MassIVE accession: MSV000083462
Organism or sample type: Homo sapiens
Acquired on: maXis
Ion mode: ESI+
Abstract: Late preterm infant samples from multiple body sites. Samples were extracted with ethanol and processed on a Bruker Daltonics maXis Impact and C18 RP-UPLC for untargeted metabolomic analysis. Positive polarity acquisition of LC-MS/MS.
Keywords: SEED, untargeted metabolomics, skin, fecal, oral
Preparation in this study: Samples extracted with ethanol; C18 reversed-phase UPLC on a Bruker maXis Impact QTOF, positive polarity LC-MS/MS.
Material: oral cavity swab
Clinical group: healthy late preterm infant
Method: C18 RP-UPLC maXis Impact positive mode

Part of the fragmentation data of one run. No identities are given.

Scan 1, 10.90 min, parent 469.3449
95.087 (0.03)
115.965 (0.04)
142.998 (0.04)
159.012 (0.03)
180.989 (0.12)
189.007 (0.03)
214.252 (0.04)
242.285 (0.03)
337.162 (0.03)
466.536 (1.00)
467.540 (0.34)

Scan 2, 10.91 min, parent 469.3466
180.990 (0.12)
181.054 (0.04)
198.997 (0.04)
242.283 (0.03)
335.165 (0.03)
466.538 (1.00)
467.461 (0.04)
467.541 (0.58)

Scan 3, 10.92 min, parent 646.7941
117.091 (0.54)
157.103 (0.25)
157.121 (0.22)
175.070 (0.17)
175.135 (0.21)
186.125 (0.23)
203.092 (0.29)
232.114 (0.39)
233.111 (0.16)
233.177 (0.22)
261.134 (0.17)
290.153 (0.25)
337.105 (1.00)
380.246 (0.25)
380.751 (0.23)
389.252 (0.38)
409.268 (0.48)
429.282 (0.24)
438.289 (0.43)
447.294 (0.65)
467.309 (0.23)
496.332 (0.30)
505.341 (0.32)
506.337 (0.20)
525.354 (0.31)
561.359 (0.18)
563.371 (0.37)
621.414 (0.43)

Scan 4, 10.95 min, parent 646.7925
117.091 (0.41)
174.074 (0.24)
175.131 (0.39)
203.094 (0.33)
215.147 (0.24)
232.113 (0.56)
233.175 (0.28)
249.063 (0.22)
261.137 (0.25)
313.199 (0.28)
337.106 (1.00)
351.225 (0.32)
380.247 (0.39)
389.252 (0.61)
409.268 (0.44)
409.774 (0.32)
438.288 (0.58)
438.783 (0.28)
447.293 (0.72)
467.309 (0.49)
467.816 (0.24)
496.330 (0.54)
505.338 (0.63)
525.354 (0.21)
563.380 (0.46)
564.380 (0.23)
621.422 (0.64)
622.423 (0.28)

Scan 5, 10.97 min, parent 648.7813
99.082 (0.06)
117.092 (0.08)
157.105 (0.05)
157.122 (0.06)
186.124 (0.08)
209.034 (0.06)
232.114 (0.06)
247.045 (0.07)
313.201 (0.06)
331.214 (0.05)
337.106 (0.51)
338.112 (0.06)
365.153 (0.05)
371.246 (0.07)
380.246 (0.12)
389.249 (0.14)
409.264 (0.09)
438.288 (0.14)
447.295 (0.21)
467.310 (0.12)
496.330 (0.07)
496.830 (0.06)
505.335 (0.14)
554.381 (0.06)
563.380 (0.19)
564.384 (0.05)
621.421 (0.18)
648.781 (1.00)

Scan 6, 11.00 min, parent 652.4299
99.082 (0.11)
117.092 (0.10)
155.080 (0.08)
174.072 (0.24)
175.069 (0.16)
203.094 (0.14)
209.034 (0.09)
232.118 (0.09)
247.048 (0.11)
249.064 (0.20)
251.059 (0.09)
261.135 (0.08)
262.131 (0.09)
290.158 (0.08)
305.089 (0.10)
307.103 (0.13)
337.107 (1.00)
338.110 (0.21)
365.144 (0.14)
423.191 (0.13)
505.333 (0.11)
539.274 (0.11)
563.384 (0.21)
621.426 (0.16)
648.445 (0.11)
648.784 (0.71)
649.114 (0.62)
649.444 (0.44)

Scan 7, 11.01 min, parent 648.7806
117.091 (0.09)
155.077 (0.05)
174.073 (0.09)
175.068 (0.06)
175.133 (0.07)
186.125 (0.06)
203.092 (0.09)
232.114 (0.08)
249.063 (0.06)
261.135 (0.05)
313.198 (0.06)
337.105 (0.32)
380.247 (0.05)
389.254 (0.14)
409.268 (0.10)
438.293 (0.13)
447.292 (0.15)
467.311 (0.12)
496.336 (0.08)
496.832 (0.05)
505.335 (0.14)
506.342 (0.05)
525.351 (0.06)
539.275 (0.05)
563.380 (0.10)
621.423 (0.20)
622.425 (0.06)
648.779 (1.00)

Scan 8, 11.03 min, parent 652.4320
155.079 (0.08)
161.080 (0.06)
174.074 (0.15)
175.071 (0.09)
175.135 (0.05)
203.094 (0.11)
209.030 (0.11)
232.115 (0.15)
247.047 (0.11)
249.064 (0.14)
261.135 (0.10)
307.104 (0.09)
337.106 (1.00)
338.111 (0.12)
365.146 (0.10)
425.187 (0.06)
447.293 (0.08)
481.229 (0.06)
505.329 (0.09)
539.270 (0.06)
563.380 (0.08)
597.312 (0.07)
621.420 (0.16)
648.443 (0.14)
648.780 (0.51)
649.115 (0.63)
649.447 (0.18)
649.787 (0.08)

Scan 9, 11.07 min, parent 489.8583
95.087 (0.06)
336.806 (0.06)
339.290 (0.05)
487.256 (0.05)
487.362 (1.00)

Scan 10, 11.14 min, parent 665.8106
87.047 (0.31)
115.077 (0.29)
117.092 (0.49)
174.075 (0.43)
175.131 (0.32)
186.124 (0.31)
203.093 (0.30)
204.087 (0.25)
322.202 (0.25)
380.246 (0.61)
389.251 (0.75)
409.265 (0.45)
409.773 (0.45)
438.289 (0.71)
447.293 (0.42)
503.317 (0.26)
505.338 (0.37)
525.348 (0.27)
621.416 (0.38)
622.419 (0.49)
663.468 (1.00)

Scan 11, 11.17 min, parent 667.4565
117.091 (0.07)
157.121 (0.03)
175.134 (0.03)
186.127 (0.06)
203.091 (0.03)
215.145 (0.03)
233.178 (0.04)
261.136 (0.04)
331.211 (0.04)
351.230 (0.04)
371.247 (0.04)
380.243 (0.04)
389.249 (0.08)
409.268 (0.07)
438.286 (0.06)
438.797 (0.04)
447.288 (0.08)
448.297 (0.05)
467.317 (0.03)
467.813 (0.03)
496.328 (0.07)
505.334 (0.12)
525.354 (0.04)
554.376 (0.03)
563.378 (0.10)
621.420 (0.10)
664.477 (0.03)
667.460 (1.00)

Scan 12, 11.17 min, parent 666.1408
99.083 (0.47)
117.090 (0.38)
155.078 (0.34)
157.104 (0.39)
175.132 (0.40)
203.093 (0.20)
215.148 (0.20)
232.115 (0.21)
233.174 (0.20)
261.136 (0.33)
331.213 (0.25)
380.248 (0.55)
389.246 (0.43)
400.260 (0.28)
409.270 (0.40)
409.769 (0.30)
438.285 (0.42)
447.289 (1.00)
448.296 (0.34)
467.310 (0.24)
467.813 (0.28)
496.330 (0.33)
503.320 (0.25)
505.336 (0.43)
554.383 (0.32)
563.374 (0.62)
621.421 (0.59)
663.471 (0.39)

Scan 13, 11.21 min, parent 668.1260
99.082 (0.05)
117.091 (0.09)
155.079 (0.06)
157.107 (0.04)
175.134 (0.04)
186.122 (0.08)
290.156 (0.04)
331.206 (0.04)
351.223 (0.06)
371.241 (0.05)
380.246 (0.09)
389.251 (0.12)
409.267 (0.11)
438.290 (0.16)
438.795 (0.07)
447.294 (0.22)
448.294 (0.06)
467.307 (0.12)
467.813 (0.06)
496.336 (0.09)
505.336 (0.15)
525.355 (0.07)
554.366 (0.05)
563.381 (0.11)
564.384 (0.05)
621.424 (0.14)
622.424 (0.06)
668.127 (1.00)

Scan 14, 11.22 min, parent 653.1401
99.081 (0.07)
108.086 (0.29)
115.076 (0.05)
117.090 (0.08)
137.110 (0.06)
166.127 (0.05)
175.135 (0.13)
186.125 (0.09)
195.150 (0.04)
313.195 (0.05)
337.105 (1.00)
338.108 (0.12)
339.112 (0.04)
505.336 (0.11)
563.381 (0.08)
621.424 (0.05)

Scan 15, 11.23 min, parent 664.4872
99.081 (0.27)
117.091 (0.62)
174.073 (0.34)
175.133 (0.59)
186.125 (0.31)
232.115 (0.33)
233.172 (0.26)
331.212 (0.40)
351.229 (0.30)
371.240 (0.37)
380.246 (0.32)
389.253 (0.79)
409.272 (0.66)
409.769 (0.42)
438.288 (0.93)
438.798 (0.28)
447.296 (1.00)
467.311 (0.68)
467.811 (0.41)
487.324 (0.24)
496.334 (0.57)
505.337 (0.64)
506.340 (0.23)
525.359 (0.41)
554.374 (0.35)
563.380 (0.63)
564.385 (0.21)
621.422 (0.69)

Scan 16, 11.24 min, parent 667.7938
117.092 (0.09)
157.105 (0.03)
174.075 (0.04)
175.134 (0.07)
203.093 (0.03)
232.114 (0.04)
233.116 (0.03)
233.176 (0.03)
313.203 (0.04)
331.205 (0.03)
342.225 (0.03)
351.230 (0.03)
380.246 (0.06)
389.251 (0.07)
409.267 (0.08)
438.293 (0.08)
447.293 (0.11)
467.313 (0.07)
467.814 (0.03)
496.336 (0.06)
496.837 (0.03)
505.338 (0.09)
525.358 (0.05)
554.372 (0.03)
563.376 (0.08)
621.425 (0.11)
622.430 (0.03)
667.794 (1.00)

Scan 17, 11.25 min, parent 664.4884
117.092 (0.82)
157.103 (0.29)
157.121 (0.32)
175.135 (0.52)
186.126 (0.45)
233.173 (0.33)
313.199 (0.37)
331.208 (0.31)
351.228 (0.56)
380.248 (0.68)
389.252 (0.81)
390.261 (0.31)
409.271 (0.92)
409.770 (0.58)
438.292 (0.83)
438.791 (0.41)
447.297 (1.00)
467.309 (0.87)
467.808 (0.36)
496.334 (0.74)
496.825 (0.37)
505.335 (0.85)
506.342 (0.36)
525.353 (0.54)
554.379 (0.55)
563.382 (0.84)
564.374 (0.36)
621.419 (0.59)

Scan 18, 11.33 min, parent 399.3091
115.963 (0.09)
116.973 (0.05)
117.959 (0.04)
147.115 (0.04)
264.102 (0.04)
352.677 (0.16)
353.177 (0.04)
353.679 (0.04)
399.308 (1.00)

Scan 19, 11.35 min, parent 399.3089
115.964 (0.03)
116.971 (0.04)
133.976 (0.03)
147.116 (0.04)
264.101 (0.04)
352.682 (0.12)
353.185 (0.05)
397.290 (0.03)
399.310 (1.00)

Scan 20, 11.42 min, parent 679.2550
108.087 (0.03)
117.093 (0.04)
243.094 (0.03)
337.106 (0.47)
338.105 (0.05)
339.111 (0.03)
365.135 (1.00)
366.140 (0.18)
367.141 (0.04)
438.288 (0.03)
447.301 (0.04)
505.347 (0.03)
563.375 (0.03)
676.782 (0.04)
677.132 (0.04)
677.475 (0.04)

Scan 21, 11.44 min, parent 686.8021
117.094 (0.06)
175.133 (0.09)
261.140 (0.04)
313.197 (0.05)
351.228 (0.09)
371.238 (0.06)
387.242 (0.05)
389.247 (0.09)
409.269 (0.07)
409.775 (0.05)
438.293 (0.10)
438.790 (0.04)
447.293 (0.13)
467.310 (0.09)
467.829 (0.05)
496.327 (0.09)
505.331 (0.11)
525.354 (0.06)
525.857 (0.09)
554.381 (0.05)
563.379 (0.08)
621.426 (0.10)
622.429 (0.04)
679.458 (0.06)
686.807 (1.00)

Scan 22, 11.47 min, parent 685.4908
87.048 (0.28)
99.082 (0.34)
117.093 (0.38)
157.106 (0.30)
175.134 (0.78)
186.124 (0.53)
203.092 (0.32)
232.119 (0.33)
233.173 (0.44)
351.225 (0.30)
371.241 (0.28)
380.249 (0.45)
389.257 (0.54)
409.273 (0.33)
429.289 (0.37)
438.293 (0.64)
445.280 (0.33)
447.296 (1.00)
448.303 (0.37)
467.311 (0.71)
467.819 (0.39)
496.333 (0.55)
505.336 (0.75)
561.368 (0.36)
563.380 (0.50)
603.412 (0.49)
621.424 (0.55)
679.463 (0.38)

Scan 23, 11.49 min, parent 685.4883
117.091 (0.92)
157.104 (0.39)
175.134 (0.41)
233.178 (0.40)
302.207 (0.27)
313.198 (0.34)
331.206 (0.34)
342.226 (0.28)
351.225 (0.36)
380.247 (0.39)
389.257 (0.64)
409.268 (0.44)
409.767 (0.35)
438.287 (0.55)
438.787 (0.26)
447.293 (0.78)
448.295 (0.33)
467.314 (0.72)
467.815 (0.30)
496.341 (0.71)
505.334 (0.70)
525.352 (0.35)
554.380 (0.37)
563.375 (0.79)
621.418 (0.58)
622.426 (0.34)
679.468 (1.00)
680.467 (0.43)

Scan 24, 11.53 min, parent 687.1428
117.092 (0.07)
157.104 (0.05)
175.132 (0.04)
232.115 (0.03)
313.200 (0.04)
351.229 (0.04)
371.240 (0.03)
380.249 (0.05)
380.754 (0.03)
389.251 (0.08)
409.267 (0.06)
409.772 (0.03)
438.292 (0.05)
447.292 (0.12)
467.312 (0.05)
467.813 (0.04)
496.331 (0.06)
496.832 (0.06)
505.334 (0.09)
525.351 (0.05)
525.860 (0.03)
563.378 (0.08)
564.382 (0.04)
621.422 (0.06)
622.420 (0.03)
679.467 (0.06)
680.471 (0.03)
687.142 (1.00)

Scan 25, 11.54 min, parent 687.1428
99.081 (0.03)
117.091 (0.07)
157.105 (0.03)
157.122 (0.03)
174.071 (0.03)
232.114 (0.04)
233.174 (0.03)
351.228 (0.04)
371.245 (0.04)
380.247 (0.05)
389.250 (0.06)
409.268 (0.09)
409.770 (0.04)
429.288 (0.03)
438.293 (0.07)
447.291 (0.07)
448.296 (0.04)
467.314 (0.06)
467.814 (0.04)
496.337 (0.06)
505.338 (0.10)
525.357 (0.05)
554.375 (0.03)
563.382 (0.10)
621.421 (0.09)
622.422 (0.03)
679.464 (0.08)
687.142 (1.00)

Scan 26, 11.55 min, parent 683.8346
117.091 (0.57)
175.133 (0.52)
186.125 (0.37)
233.177 (0.20)
331.211 (0.28)
351.221 (0.28)
365.134 (0.26)
366.138 (0.43)
371.239 (0.21)
380.251 (0.56)
389.252 (0.84)
409.269 (0.57)
409.771 (0.32)
438.288 (0.62)
438.792 (0.40)
447.294 (0.55)
467.311 (0.68)
467.811 (0.38)
496.336 (0.44)
496.832 (0.31)
505.332 (0.65)
506.334 (0.21)
525.351 (0.47)
554.372 (0.24)
563.380 (0.46)
583.886 (0.21)
621.420 (0.46)
679.460 (1.00)

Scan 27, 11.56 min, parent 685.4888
117.092 (0.69)
157.102 (0.36)
157.122 (0.31)
175.134 (0.47)
186.123 (0.34)
203.095 (0.34)
233.173 (0.30)
313.200 (0.38)
351.226 (0.36)
380.248 (0.64)
389.251 (0.68)
409.268 (0.64)
409.767 (0.33)
438.289 (0.85)
438.795 (0.42)
447.297 (1.00)
448.294 (0.34)
467.311 (0.71)
467.813 (0.58)
496.329 (0.73)
496.835 (0.39)
505.336 (0.76)
525.353 (0.45)
554.376 (0.35)
563.376 (0.51)
621.417 (0.99)
679.465 (0.91)
680.465 (0.30)

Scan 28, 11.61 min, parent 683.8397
99.080 (0.32)
117.089 (0.75)
157.103 (0.38)
157.122 (0.31)
175.136 (0.40)
186.125 (0.44)
233.175 (0.32)
365.136 (0.32)
366.142 (0.45)
380.248 (0.67)
389.254 (0.86)
409.273 (0.74)
409.768 (0.45)
438.291 (1.00)
447.294 (0.92)
448.303 (0.38)
467.313 (0.79)
467.821 (0.31)
496.327 (0.39)
496.835 (0.41)
505.338 (0.63)
525.350 (0.34)
525.854 (0.32)
554.369 (0.33)
563.378 (0.65)
621.424 (0.59)
679.463 (0.85)
680.461 (0.41)

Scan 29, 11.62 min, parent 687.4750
117.092 (0.06)
157.122 (0.05)
186.125 (0.06)
313.199 (0.05)
331.208 (0.05)
380.245 (0.05)
380.751 (0.06)
389.252 (0.14)
409.271 (0.12)
438.289 (0.14)
438.788 (0.07)
447.295 (0.13)
448.294 (0.04)
467.312 (0.13)
467.811 (0.05)
496.329 (0.07)
496.832 (0.06)
505.339 (0.07)
525.348 (0.05)
525.862 (0.06)
554.370 (0.06)
563.377 (0.11)
583.400 (0.04)
621.423 (0.10)
622.418 (0.05)
679.458 (0.09)
680.468 (0.07)
687.476 (1.00)

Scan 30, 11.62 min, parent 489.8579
93.072 (0.06)
95.089 (0.05)
115.964 (0.06)
130.999 (0.06)
149.136 (0.05)
189.009 (0.05)
318.789 (0.07)
334.807 (0.06)
337.167 (0.05)
487.289 (0.06)
487.362 (1.00)
